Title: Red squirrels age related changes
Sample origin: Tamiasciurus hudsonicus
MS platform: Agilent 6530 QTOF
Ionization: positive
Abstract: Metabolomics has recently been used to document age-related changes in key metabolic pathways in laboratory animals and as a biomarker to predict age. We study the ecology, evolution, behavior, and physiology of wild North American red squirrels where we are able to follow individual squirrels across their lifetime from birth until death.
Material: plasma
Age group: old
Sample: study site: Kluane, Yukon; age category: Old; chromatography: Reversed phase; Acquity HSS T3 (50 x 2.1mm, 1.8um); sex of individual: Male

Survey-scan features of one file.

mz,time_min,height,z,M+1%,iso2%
237.147,16.34,1.8e4,1,14,-
384.276,16.44,4.6e4,1,26,5
141.959,16.63,4.0e4,-,-,-
409.164,16.64,3.5e4,1,23,-
387.183,16.64,2.1e4,1,25,-
535.254,16.69,2.9e4,1,29,10
301.204,16.70,2.2e4,1,22,-
323.184,16.71,1.2e5,1,18,3
263.128,16.77,3.8e4,1,15,-
303.158,16.79,2.6e4,1,17,-
367.174,17.01,1.1e5,1,19,5
169.159,17.01,3.2e4,1,12,-
362.218,17.01,2.9e4,1,22,-
592.370,17.04,2.1e4,1,35,9
267.158,17.10,3.4e5,1,14,-
227.165,17.10,5.2e4,1,15,2
245.175,17.10,3.3e4,1,15,-
327.195,17.10,2.1e4,1,25,-
325.199,17.24,1.1e5,1,19,-
267.195,17.24,3.7e4,-,-,-
249.185,17.24,2.7e4,1,19,-
285.207,17.24,2.5e4,1,19,-
276.200,17.26,2.8e4,1,18,7
300.200,17.46,1.3e5,1,18,6
333.169,17.48,2.1e4,1,19,-
195.102,17.54,2.4e5,1,11,1
167.070,17.54,2.7e4,1,10,-
321.243,17.55,2.7e4,1,26,4
386.291,17.61,7.4e4,1,23,4
311.220,17.64,2.1e4,1,20,-
606.385,17.73,2.5e4,1,34,9
307.189,17.73,2.2e4,1,17,-
125.987,17.79,7.7e4,-,-,-
84.960,17.79,2.8e4,-,-,-
344.280,17.84,1.9e4,1,24,-
351.254,17.85,5.8e4,1,23,-
549.268,17.85,4.2e4,1,31,8
223.131,17.92,2.0e4,1,15,-
291.158,17.96,2.0e4,1,15,-
824.821,17.97,4.9e4,2,53,-
